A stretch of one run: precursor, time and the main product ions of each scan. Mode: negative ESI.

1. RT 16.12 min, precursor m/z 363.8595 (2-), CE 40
188.9393	100
204.9132	40
310.8766	25
56.9956	19
294.9036	18
416.8420	18
206.9500	13
326.8504	6
400.8686	5
422.8671	5

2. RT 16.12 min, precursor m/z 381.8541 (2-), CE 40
227.9440	100
76.9795	92
381.8555	77
188.9397	71
304.2976	35
304.2632	33
78.9590	32
376.1806	24
114.0714	22
118.9590	21

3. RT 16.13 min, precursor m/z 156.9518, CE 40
78.9589	100

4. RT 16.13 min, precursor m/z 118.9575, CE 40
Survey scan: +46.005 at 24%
60.9929	100
78.9589	48
74.9679	33
101.9238	32
62.9970	9
112.9960	5

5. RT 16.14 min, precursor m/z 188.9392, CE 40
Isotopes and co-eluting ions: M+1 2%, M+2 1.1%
188.9392	100
56.9955	82
59.9850	19
162.9598	3

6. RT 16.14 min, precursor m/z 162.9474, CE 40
56.9955	100
122.9674	80
140.9780	19
60.9930	10
74.9677	4

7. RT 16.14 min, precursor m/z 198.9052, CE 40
60.9929	100
78.9589	39
80.9631	36
154.9150	26
172.9257	11
198.9052	9
72.9693	6
128.9971	4

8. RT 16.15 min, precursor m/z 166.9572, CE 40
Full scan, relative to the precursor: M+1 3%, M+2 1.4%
68.9957	100
122.9674	91
140.9780	35
60.9929	27
56.9955	14
166.9577	6
59.9852	4
151.0070	4
83.0137	4

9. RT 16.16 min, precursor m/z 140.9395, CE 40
56.9955	100
59.9849	31
100.0912	12

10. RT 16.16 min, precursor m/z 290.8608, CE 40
76.9797	100
290.8607	41
78.9589	11

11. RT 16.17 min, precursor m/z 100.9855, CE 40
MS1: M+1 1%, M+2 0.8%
56.9955	100
60.9929	35

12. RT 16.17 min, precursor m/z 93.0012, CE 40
74.9907	100
76.9875	63
73.0113	47
93.0014	36
65.0394	32

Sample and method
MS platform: Thermo Q Exactive HF-X Orbitrap
Method: data-dependent MS/MS, negative mode
Run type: pooled QC
Sample: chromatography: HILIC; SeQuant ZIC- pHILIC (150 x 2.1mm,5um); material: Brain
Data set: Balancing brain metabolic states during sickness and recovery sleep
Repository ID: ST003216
